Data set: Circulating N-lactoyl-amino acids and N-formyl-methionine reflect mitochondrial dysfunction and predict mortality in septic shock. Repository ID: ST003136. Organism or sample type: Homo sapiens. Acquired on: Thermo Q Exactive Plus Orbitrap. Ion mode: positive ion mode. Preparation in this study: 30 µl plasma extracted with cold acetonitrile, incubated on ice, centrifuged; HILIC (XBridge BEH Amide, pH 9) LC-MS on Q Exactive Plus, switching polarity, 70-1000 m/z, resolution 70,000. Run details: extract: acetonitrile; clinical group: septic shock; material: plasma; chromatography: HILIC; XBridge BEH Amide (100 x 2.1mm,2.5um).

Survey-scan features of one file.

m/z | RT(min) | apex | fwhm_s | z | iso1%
116.107 | 3.48 | 1.6e6 | 6 | - | -
376.096 | 3.52 | 1.8e6 | 16 | - | -
181.053 | 3.56 | 7.6e6 | 9 | 1 | 6
126.066 | 3.56 | 3.2e6 | 6 | 1 | 5
163.042 | 3.56 | 1.5e6 | 8 | 1 | 8
370.141 | 3.58 | 1.7e8 | 12 | 1 | 17
428.193 | 3.58 | 1.9e6 | 7 | - | -
227.175 | 3.62 | 6.3e6 | 7 | 1 | 13
112.051 | 3.62 | 2.0e6 | 9 | 1 | 4
182.067 | 3.62 | 1.8e6 | 8 | - | -
245.149 | 3.62 | 1.7e6 | 6 | 1 | 13
101.060 | 3.62 | 1.4e6 | 8 | - | -
243.134 | 3.64 | 3.8e7 | 6 | 1 | 12
130.050 | 3.66 | 1.8e7 | 6 | 1 | 5
84.044 | 3.66 | 3.8e6 | 6 | 1 | 4
248.092 | 3.66 | 3.5e6 | 6 | 1 | 15
522.154 | 3.66 | 3.1e6 | 7 | 1 | 30
711.069 | 3.66 | 2.9e6 | 18 | 1 | 11
129.066 | 3.66 | 2.7e6 | 7 | 1 | 5
247.108 | 3.66 | 2.6e6 | 7 | 1 | 14
338.050 | 3.66 | 2.6e6 | 18 | - | -
715.063 | 3.66 | 2.6e6 | 18 | 1 | 10
464.191 | 3.66 | 2.5e6 | 8 | 1 | 24
150.055 | 3.66 | 2.4e6 | 5 | 1 | 8
147.076 | 3.66 | 1.9e6 | 6 | 1 | 5
340.047 | 3.66 | 1.8e6 | 19 | - | -
709.072 | 3.66 | 1.5e6 | 20 | 1 | 9
265.118 | 3.68 | 1.3e8 | 6 | 1 | 14
136.076 | 3.68 | 1.6e6 | 7 | - | -
313.085 | 3.70 | 2.9e8 | 6 | 1 | 14
208.043 | 3.70 | 8.1e6 | 6 | 1 | 12
271.075 | 3.70 | 6.3e6 | 5 | 1 | 11
269.059 | 3.70 | 4.5e6 | 6 | 1 | 10
140.016 | 3.70 | 4.0e6 | 6 | 1 | 6
295.075 | 3.70 | 3.7e6 | 6 | 1 | 12
166.032 | 3.70 | 2.7e6 | 6 | 1 | 6
225.069 | 3.70 | 2.0e6 | 6 | 1 | 9
182.081 | 3.70 | 1.7e6 | 7 | 1 | 10
224.092 | 3.70 | 1.7e6 | 6 | - | -
456.332 | 3.72 | 5.6e6 | 6 | 1 | 29
304.212 | 3.72 | 2.8e6 | 7 | 1 | 16
236.095 | 3.72 | 2.0e6 | 6 | 1 | 7
358.113 | 3.72 | 1.6e6 | 7 | 1 | 16
335.067 | 3.74 | 3.5e6 | 11 | - | -
536.133 | 3.74 | 2.3e6 | 9 | 1 | 26
282.134 | 3.74 | 1.7e6 | 7 | 1 | 14
405.129 | 3.74 | 1.6e6 | 7 | 1 | 17
371.138 | 3.76 | 3.5e6 | 11 | 1 | 17
357.075 | 3.78 | 5.5e6 | 6 | 1 | 15
268.075 | 3.78 | 4.0e6 | 8 | 1 | 12
130.061 | 3.78 | 2.8e6 | 7 | - | -
175.071 | 3.78 | 2.1e6 | 7 | 1 | 9
271.092 | 3.78 | 1.8e6 | 7 | 1 | 12
255.226 | 3.80 | 4.1e7 | 7 | 1 | 12
121.028 | 3.80 | 1.8e7 | 6 | 1 | 7
296.070 | 3.80 | 1.1e7 | 6 | 1 | 12
196.060 | 3.80 | 6.6e6 | 6 | 1 | 9
364.196 | 3.80 | 2.7e6 | 6 | 1 | 17
538.149 | 3.82 | 3.7e6 | 8 | 1 | 26
120.044 | 3.82 | 3.3e6 | 6 | 1 | 7
146.027 | 3.84 | 3.6e6 | 6 | 1 | 5
162.055 | 3.86 | 3.8e6 | 6 | 1 | 10
137.046 | 3.86 | 1.6e6 | 7 | 1 | 7
552.162 | 3.88 | 2.1e6 | 7 | 1 | 26
430.316 | 3.90 | 2.1e6 | 6 | 1 | 27
168.066 | 3.92 | 1.8e6 | 6 | 1 | 10
263.103 | 3.94 | 1.8e6 | 9 | 1 | 13
227.083 | 3.98 | 2.9e6 | 7 | 1 | 8
158.027 | 3.98 | 1.9e6 | 6 | 1 | 6
522.154 | 4.04 | 2.1e7 | 7 | 1 | 27
492.143 | 4.06 | 4.1e6 | 6 | 1 | 24
159.092 | 4.06 | 1.9e6 | 6 | 1 | 13
205.097 | 4.08 | 4.8e7 | 6 | 1 | 12
188.071 | 4.08 | 3.8e7 | 7 | 1 | 12
175.071 | 4.08 | 3.0e7 | 7 | 1 | 6
390.121 | 4.08 | 4.8e6 | 5 | 1 | 16
227.079 | 4.08 | 2.6e6 | 5 | 1 | 13
243.053 | 4.08 | 1.8e6 | 7 | 1 | 12
271.074 | 4.10 | 1.5e6 | 5 | 1 | 10
166.086 | 4.12 | 2.9e8 | 7 | 1 | 10
120.081 | 4.12 | 1.5e8 | 7 | 1 | 8
103.054 | 4.12 | 1.2e7 | 7 | 1 | 8
118.065 | 4.12 | 3.2e6 | 7 | 1 | 8
131.049 | 4.12 | 3.1e6 | 7 | 1 | 9
149.060 | 4.12 | 2.9e6 | 7 | 1 | 13
107.049 | 4.12 | 2.0e6 | 8 | 1 | 11
287.160 | 4.12 | 1.4e6 | 13 | 1 | 19
235.173 | 4.14 | 3.5e7 | 7 | 1 | 11
209.092 | 4.14 | 1.6e7 | 7 | 1 | 10
192.105 | 4.14 | 1.2e7 | 7 | 1 | 7
175.079 | 4.14 | 8.7e6 | 7 | 1 | 8
192.065 | 4.14 | 3.7e6 | 7 | 1 | 13
231.074 | 4.14 | 3.6e6 | 7 | 1 | 11
94.065 | 4.14 | 1.5e6 | 6 | 1 | 7
281.113 | 4.16 | 1.1e7 | 6 | 1 | 14
303.095 | 4.18 | 5.6e6 | 6 | 1 | 14
232.154 | 4.18 | 3.5e6 | 8 | 1 | 12
86.096 | 4.20 | 5.3e6 | 3 | - | -
154.061 | 4.20 | 4.6e6 | 6 | 1 | 7
446.259 | 4.20 | 1.7e6 | 6 | 1 | 20
86.096 | 4.23 | 2.0e7 | 7 | 1 | 6
390.121 | 4.23 | 6.0e6 | 5 | 1 | 19
402.233 | 4.23 | 2.9e6 | 6 | 1 | 18
338.151 | 4.23 | 1.6e6 | 58 | - | -
118.086 | 4.23 | 1.6e6 | 80 | - | -
132.102 | 4.25 | 8.7e7 | 6 | 1 | 0
86.096 | 4.25 | 2.1e7 | 7 | 1 | 6
133.105 | 4.25 | 5.9e6 | 6 | 1 | 3
358.207 | 4.25 | 5.2e6 | 5 | 1 | 14
942.940 | 4.25 | 1.5e6 | 7 | 1 | 28
908.955 | 4.27 | 6.2e6 | 6 | 1 | 27
314.181 | 4.27 | 6.0e6 | 6 | 1 | 14
297.154 | 4.27 | 1.8e6 | 6 | 1 | 14
319.136 | 4.27 | 1.4e6 | 6 | 1 | 13
794.888 | 4.29 | 1.4e7 | 8 | 1 | 19
777.861 | 4.29 | 5.9e6 | 8 | 1 | 19
253.128 | 4.33 | 6.5e6 | 6 | 1 | 11
270.155 | 4.33 | 5.1e6 | 6 | 1 | 11
202.119 | 4.33 | 5.0e6 | 8 | 1 | 9
391.116 | 4.33 | 3.5e6 | 6 | 1 | 17
275.110 | 4.33 | 3.2e6 | 5 | 1 | 12
94.065 | 4.33 | 3.1e6 | 6 | 1 | 6
115.087 | 4.35 | 2.7e6 | 8 | 1 | 6
198.058 | 4.35 | 2.5e6 | 6 | - | -
276.180 | 4.35 | 2.0e6 | 6 | 1 | 14
220.118 | 4.37 | 1.3e7 | 6 | 1 | 9
242.100 | 4.37 | 6.4e6 | 6 | 1 | 11
244.064 | 4.37 | 3.9e6 | 5 | 1 | 10
314.123 | 4.37 | 2.5e6 | 6 | 1 | 15
246.108 | 4.39 | 9.4e6 | 7 | 1 | 10
209.102 | 4.39 | 6.7e6 | 6 | 1 | 8
166.086 | 4.39 | 4.4e6 | 7 | - | -
114.055 | 4.39 | 3.5e6 | 14 | 1 | 5
231.084 | 4.39 | 3.4e6 | 6 | 1 | 8
120.081 | 4.39 | 2.8e6 | 7 | - | -
313.085 | 4.39 | 2.0e6 | 5 | - | -
182.081 | 4.39 | 1.7e6 | 6 | 1 | 10
100.076 | 4.41 | 5.8e6 | 5 | 1 | 6
172.097 | 4.41 | 3.4e6 | 7 | - | -
160.097 | 4.41 | 1.7e6 | 6 | 1 | 8
199.063 | 4.43 | 4.4e6 | 6 | 1 | 6
132.102 | 4.45 | 2.5e7 | 7 | - | -
221.045 | 4.45 | 3.1e6 | 6 | 1 | 7
86.096 | 4.47 | 9.9e6 | 5 | 1 | 7
172.097 | 4.47 | 7.7e6 | 5 | 1 | 9
492.143 | 4.47 | 7.0e6 | 7 | 1 | 24
538.149 | 4.47 | 2.3e6 | 11 | 1 | 27
244.079 | 4.49 | 5.3e6 | 10 | 1 | 9
186.112 | 4.49 | 4.4e6 | 6 | 1 | 9
204.087 | 4.49 | 1.8e6 | 10 | 1 | 8
86.060 | 4.51 | 2.1e7 | 2 | 1 | 6
139.050 | 4.53 | 1.1e8 | 6 | 1 | 7
146.081 | 4.53 | 1.4e7 | 6 | 1 | 6
550.183 | 4.53 | 1.3e7 | 7 | 1 | 27
168.063 | 4.53 | 8.1e6 | 6 | 1 | 6
104.107 | 4.53 | 7.8e6 | 4 | - | -
121.040 | 4.53 | 2.4e6 | 6 | 1 | 5
129.102 | 4.53 | 2.0e6 | 7 | 1 | 6
187.058 | 4.53 | 2.0e6 | 6 | 1 | 6
128.071 | 4.53 | 1.6e6 | 8 | 1 | 5
150.058 | 4.55 | 5.6e7 | 6 | 1 | 6
221.157 | 4.55 | 3.1e7 | 6 | 1 | 11
133.032 | 4.55 | 1.7e7 | 6 | 1 | 6
104.053 | 4.55 | 6.1e6 | 6 | 1 | 4
218.139 | 4.55 | 3.6e6 | 6 | 1 | 10
572.165 | 4.55 | 2.5e6 | 7 | 1 | 27
114.066 | 4.55 | 1.7e6 | 6 | - | -
158.117 | 4.55 | 1.5e6 | 6 | 1 | 9
246.095 | 4.57 | 1.8e6 | 6 | 1 | 10
351.062 | 4.59 | 2.7e6 | 5 | 1 | 13
329.080 | 4.59 | 2.1e6 | 6 | - | -
119.090 | 4.63 | 3.8e7 | 9 | 1 | 7
118.086 | 4.65 | 6.8e8 | 8 | 1 | 0
235.165 | 4.65 | 9.1e7 | 6 | 1 | 11
104.107 | 4.65 | 5.8e7 | 7 | 1 | 0
261.181 | 4.65 | 2.2e7 | 6 | 1 | 12
140.068 | 4.65 | 1.6e7 | 8 | 1 | 5
257.147 | 4.65 | 1.5e7 | 6 | 1 | 11
156.042 | 4.65 | 1.9e6 | 7 | 1 | 6
283.162 | 4.65 | 1.7e6 | 6 | 1 | 11
144.102 | 4.67 | 7.0e7 | 8 | 1 | 8
221.186 | 4.67 | 1.2e7 | 6 | 1 | 10
119.083 | 4.67 | 2.5e6 | 7 | 1 | 7
247.201 | 4.67 | 2.5e6 | 6 | 1 | 11
182.081 | 4.71 | 1.0e7 | 4 | - | -
176.139 | 4.73 | 6.9e6 | 8 | 1 | 8
539.187 | 4.77 | 1.3e7 | 5 | 1 | 25
380.095 | 4.77 | 1.3e7 | 6 | 1 | 17
375.139 | 4.77 | 6.5e6 | 8 | 1 | 17
351.062 | 4.77 | 4.9e6 | 6 | 1 | 13
510.154 | 4.77 | 3.1e6 | 5 | 1 | 24
396.069 | 4.77 | 3.0e6 | 6 | 1 | 17
91.054 | 4.77 | 2.6e6 | 5 | 1 | 8
329.080 | 4.77 | 2.6e6 | 8 | 1 | 14
241.079 | 4.77 | 1.6e6 | 6 | 1 | 8
140.016 | 4.77 | 1.4e6 | 8 | 1 | 8
182.081 | 4.79 | 1.2e8 | 6 | 1 | 10
104.107 | 4.79 | 8.7e7 | 9 | 1 | 5
165.055 | 4.79 | 2.4e7 | 6 | 1 | 9
136.076 | 4.79 | 2.1e7 | 6 | 1 | 9
123.044 | 4.79 | 7.7e6 | 7 | 1 | 6
119.049 | 4.79 | 4.1e6 | 6 | 1 | 8
219.097 | 4.79 | 4.0e6 | 6 | 1 | 11
147.044 | 4.79 | 3.7e6 | 6 | 1 | 7
201.159 | 4.79 | 1.5e6 | 7 | 1 | 11
95.049 | 4.79 | 1.5e6 | 6 | 1 | 8
509.176 | 4.81 | 5.7e7 | 6 | 1 | 24
246.108 | 4.81 | 5.1e6 | 7 | 1 | 9
138.055 | 4.83 | 2.6e7 | 7 | 1 | 8
72.081 | 4.83 | 4.3e6 | 4 | - | -
345.129 | 4.85 | 9.4e7 | 6 | 1 | 15
152.071 | 4.85 | 8.4e7 | 6 | 1 | 8
350.084 | 4.85 | 4.5e7 | 8 | 1 | 15
328.102 | 4.85 | 4.5e7 | 6 | 1 | 15
386.155 | 4.85 | 1.9e7 | 7 | 1 | 17
180.088 | 4.85 | 7.2e6 | 7 | 1 | 9
655.197 | 4.85 | 2.6e6 | 6 | 1 | 28
677.179 | 4.85 | 1.4e6 | 8 | 1 | 34
445.181 | 4.87 | 5.4e7 | 6 | 1 | 20
110.060 | 4.87 | 7.0e6 | 7 | 1 | 8
160.097 | 4.89 | 3.7e7 | 7 | 1 | 7
453.117 | 4.89 | 2.8e6 | 6 | 1 | 20
373.160 | 4.89 | 2.5e6 | 6 | 1 | 21
212.103 | 4.89 | 2.1e6 | 6 | 1 | 13
126.022 | 4.91 | 1.2e7 | 6 | 1 | 2
366.058 | 4.91 | 7.7e6 | 12 | - | -
523.167 | 4.91 | 3.3e6 | 6 | 1 | 27
196.072 | 4.91 | 2.6e6 | 6 | 1 | 8
156.065 | 4.91 | 1.6e6 | 6 | - | -
228.098 | 4.91 | 1.5e6 | 6 | 1 | 12
171.076 | 4.93 | 6.6e6 | 4 | 1 | 7
145.133 | 4.93 | 1.8e6 | 7 | 1 | 6
104.071 | 4.97 | 1.3e7 | 6 | 1 | 4
226.105 | 4.97 | 1.8e6 | 6 | - | -
204.123 | 4.99 | 3.2e8 | 7 | 1 | 10
207.142 | 4.99 | 7.5e7 | 7 | 1 | 10
85.028 | 4.99 | 3.4e6 | 5 | 1 | 4
407.238 | 4.99 | 2.1e6 | 5 | - | -
130.086 | 5.02 | 5.7e7 | 8 | 1 | 7
229.155 | 5.02 | 5.3e7 | 7 | 1 | 11
141.066 | 5.02 | 2.0e7 | 6 | 1 | 7
70.065 | 5.02 | 1.2e7 | 3 | 1 | 10
246.095 | 5.02 | 2.8e6 | 5 | - | -
95.060 | 5.02 | 2.7e6 | 7 | 1 | 4
252.115 | 5.02 | 1.4e6 | 5 | - | -
211.069 | 5.04 | 4.5e6 | 5 | 1 | 9
363.089 | 5.04 | 1.9e6 | 9 | 1 | 14
116.071 | 5.06 | 7.0e8 | 7 | 1 | 0
137.071 | 5.06 | 1.0e8 | 8 | 1 | 7
117.074 | 5.06 | 4.0e7 | 7 | 1 | 2
70.065 | 5.06 | 1.6e7 | 5 | 1 | 8
443.166 | 5.06 | 4.6e6 | 10 | 1 | 19
304.082 | 5.06 | 4.1e6 | 6 | - | -
233.063 | 5.06 | 3.2e6 | 7 | 1 | 6
199.069 | 5.06 | 3.1e6 | 5 | - | -
227.064 | 5.06 | 2.3e6 | 6 | 1 | 11
224.113 | 5.06 | 1.6e6 | 13 | - | -
140.068 | 5.06 | 1.5e6 | 6 | - | -
205.068 | 5.08 | 7.0e7 | 7 | 1 | 7
209.073 | 5.08 | 3.0e7 | 13 | - | -
350.084 | 5.08 | 9.1e6 | 7 | 1 | 13
241.154 | 5.08 | 7.8e6 | 7 | 1 | 12
305.084 | 5.08 | 4.7e6 | 7 | 1 | 11
173.092 | 5.08 | 2.8e6 | 9 | 1 | 9
250.099 | 5.08 | 1.6e6 | 14 | - | -
286.092 | 5.08 | 1.6e6 | 8 | 1 | 8
139.050 | 5.10 | 6.9e6 | 6 | 1 | 5
550.183 | 5.10 | 3.4e6 | 6 | 1 | 24
271.092 | 5.10 | 2.9e6 | 6 | 1 | 14
497.119 | 5.10 | 1.4e6 | 6 | 1 | 21
203.053 | 5.12 | 5.2e7 | 14 | 1 | 7
198.087 | 5.12 | 1.4e7 | 6 | 1 | 8
182.081 | 5.12 | 7.4e6 | 13 | - | -
244.079 | 5.12 | 2.8e6 | 13 | 1 | 12
240.095 | 5.12 | 1.7e6 | 5 | - | -
147.047 | 5.14 | 3.1e7 | 5 | 1 | 6
157.061 | 5.14 | 2.5e7 | 5 | 1 | 7
164.074 | 5.14 | 2.2e7 | 5 | 1 | 6
248.149 | 5.14 | 1.8e7 | 6 | 1 | 13
282.120 | 5.14 | 1.3e7 | 7 | 1 | 11
141.066 | 5.14 | 1.1e7 | 8 | - | -
152.071 | 5.14 | 3.8e6 | 9 | 1 | 9
345.129 | 5.14 | 3.2e6 | 10 | - | -
111.055 | 5.14 | 2.1e6 | 10 | - | -
208.069 | 5.14 | 2.1e6 | 14 | - | -
185.092 | 5.14 | 1.9e6 | 6 | 1 | 7
272.076 | 5.14 | 1.8e6 | 7 | - | -
119.016 | 5.14 | 1.5e6 | 7 | - | -
328.102 | 5.14 | 1.5e6 | 10 | - | -
133.061 | 5.14 | 1.5e6 | 6 | - | -
204.134 | 5.16 | 9.6e6 | 7 | 1 | 8
123.055 | 5.16 | 2.0e6 | 6 | - | -
247.092 | 5.18 | 3.8e7 | 6 | 1 | 10
198.097 | 5.18 | 3.9e6 | 8 | 1 | 5
312.111 | 5.18 | 2.7e6 | 6 | 1 | 11
180.087 | 5.18 | 2.4e6 | 9 | 1 | 8
204.118 | 5.18 | 2.2e6 | 9 | - | -
136.076 | 5.18 | 2.0e6 | 12 | 1 | 10
165.055 | 5.18 | 1.6e6 | 12 | - | -
390.085 | 5.18 | 1.5e6 | 6 | 1 | 13
318.131 | 5.18 | 1.5e6 | 6 | - | -
315.082 | 5.20 | 1.2e7 | 7 | 1 | 13
104.071 | 5.22 | 1.6e7 | 6 | 1 | 5
132.066 | 5.22 | 1.5e6 | 6 | - | -
319.100 | 5.24 | 8.9e6 | 8 | 1 | 12
240.061 | 5.24 | 4.4e6 | 6 | 1 | 10
344.134 | 5.24 | 2.9e6 | 6 | 1 | 12
258.118 | 5.24 | 1.8e6 | 6 | 1 | 7
350.154 | 5.24 | 1.7e6 | 6 | - | -
263.074 | 5.26 | 6.0e7 | 6 | 1 | 9
146.092 | 5.26 | 8.3e6 | 6 | 1 | 5
271.092 | 5.26 | 5.2e6 | 6 | 1 | 13
413.141 | 5.26 | 2.6e6 | 5 | 1 | 15
202.082 | 5.26 | 2.1e6 | 5 | 1 | 8
127.050 | 5.26 | 2.0e6 | 6 | 1 | 5
265.105 | 5.28 | 2.6e6 | 7 | 1 | 12
269.124 | 5.28 | 2.2e6 | 6 | 1 | 10
169.036 | 5.28 | 2.0e6 | 6 | - | -
302.142 | 5.28 | 1.8e6 | 6 | 1 | 15
304.158 | 5.29 | 4.8e6 | 7 | 1 | 14
267.120 | 5.29 | 3.8e6 | 6 | 1 | 13
208.100 | 5.29 | 2.2e6 | 6 | 1 | 9
295.129 | 5.31 | 3.7e6 | 5 | 1 | 15
346.222 | 5.31 | 1.9e6 | 6 | 1 | 18
417.198 | 5.31 | 1.8e6 | 5 | 1 | 17
233.063 | 5.31 | 1.7e6 | 7 | 1 | 8
508.138 | 5.31 | 1.5e6 | 6 | 1 | 24
134.081 | 5.31 | 1.5e6 | 8 | 1 | 7
131.118 | 5.33 | 2.7e7 | 8 | 1 | 0
122.081 | 5.33 | 1.1e7 | 5 | 1 | 4
114.091 | 5.33 | 9.1e6 | 8 | 1 | 6
277.089 | 5.33 | 4.4e6 | 6 | 1 | 10
90.055 | 5.33 | 4.4e6 | 4 | 1 | 3
132.121 | 5.33 | 1.8e6 | 8 | 1 | 3
347.095 | 5.33 | 1.6e6 | 5 | - | -
90.055 | 5.35 | 4.7e6 | 4 | 1 | 3
279.048 | 5.35 | 3.4e6 | 5 | 1 | 9
273.108 | 5.35 | 2.3e6 | 5 | - | -
363.068 | 5.35 | 2.1e6 | 4 | 1 | 13
335.074 | 5.37 | 2.0e6 | 5 | 1 | 12
293.063 | 5.37 | 1.7e6 | 4 | - | -
86.060 | 5.37 | 1.6e6 | 6 | - | -
136.940 | 5.47 | 2.4e8 | 15 | - | -
234.917 | 5.47 | 1.1e8 | 14 | 1 | 4
332.894 | 5.47 | 8.8e7 | 12 | 1 | 7
138.938 | 5.47 | 3.6e7 | 15 | 1 | 2
430.871 | 5.47 | 1.5e7 | 12 | 1 | 9
528.848 | 5.47 | 1.3e7 | 10 | 1 | 11
290.883 | 5.47 | 1.1e7 | 15 | 1 | 4
626.824 | 5.47 | 9.2e6 | 7 | 1 | 15
372.829 | 5.47 | 6.6e6 | 14 | 1 | 6
470.806 | 5.47 | 3.0e6 | 14 | 1 | 9
192.907 | 5.47 | 2.9e6 | 15 | - | -
336.890 | 5.47 | 2.6e6 | 12 | 1 | 6
666.759 | 5.47 | 2.5e6 | 12 | 1 | 22
119.925 | 5.47 | 2.0e6 | 6 | - | -
724.801 | 5.47 | 2.0e6 | 10 | 1 | 15
316.920 | 5.47 | 1.8e6 | 13 | 1 | 5
238.913 | 5.47 | 1.7e6 | 14 | - | -
568.783 | 5.47 | 1.7e6 | 13 | 1 | 11
132.066 | 5.49 | 3.5e6 | 8 | 1 | 5
207.977 | 5.51 | 1.9e6 | 6 | - | -
168.977 | 5.53 | 4.4e7 | 6 | - | -
165.967 | 5.53 | 3.8e7 | 5 | 1 | 3
93.065 | 5.53 | 1.2e7 | 7 | - | -
364.930 | 5.53 | 9.7e6 | 6 | 1 | 4
90.055 | 5.53 | 9.5e6 | 7 | 1 | 4
361.920 | 5.53 | 9.0e6 | 6 | 1 | 7
266.954 | 5.53 | 8.4e6 | 6 | 1 | 2
263.944 | 5.53 | 6.9e6 | 6 | 1 | 5
170.975 | 5.53 | 6.4e6 | 6 | - | -
560.884 | 5.53 | 2.4e6 | 6 | - | -
462.907 | 5.53 | 2.3e6 | 6 | 1 | 5
295.980 | 5.53 | 2.2e6 | 5 | - | -
459.897 | 5.53 | 2.1e6 | 6 | 1 | 8
557.874 | 5.53 | 2.1e6 | 7 | 1 | 12
119.925 | 5.53 | 2.1e6 | 15 | - | -
658.861 | 5.53 | 2.1e6 | 7 | 1 | 5
393.957 | 5.53 | 2.1e6 | 5 | - | -
655.851 | 5.53 | 1.8e6 | 7 | 1 | 11
136.946 | 5.53 | 1.8e6 | 15 | - | -
136.945 | 5.53 | 1.5e6 | 13 | - | -
170.032 | 5.55 | 7.9e6 | 3 | 1 | 7
132.077 | 5.57 | 1.1e7 | 6 | 1 | 4
207.988 | 5.57 | 7.9e6 | 6 | 1 | 4
211.007 | 5.57 | 2.8e6 | 6 | - | -
305.965 | 5.57 | 1.5e6 | 6 | - | -
246.004 | 5.57 | 1.4e6 | 7 | 1 | 10
176.875 | 5.59 | 6.9e7 | 16 | 1 | 1
96.928 | 5.59 | 4.6e6 | 17 | - | -
173.051 | 5.59 | 4.6e6 | 6 | - | -
241.095 | 5.59 | 3.1e6 | 6 | 1 | 9
279.051 | 5.59 | 2.4e6 | 5 | - | -
136.936 | 5.59 | 1.4e6 | 6 | - | -
94.930 | 5.61 | 2.9e7 | 17 | - | -
203.139 | 5.61 | 2.1e6 | 7 | 1 | 11
274.852 | 5.61 | 1.8e6 | 16 | - | -
114.032 | 5.63 | 2.2e7 | 7 | 1 | 3
307.102 | 5.63 | 4.1e6 | 5 | - | -
405.078 | 5.63 | 1.8e6 | 5 | - | -
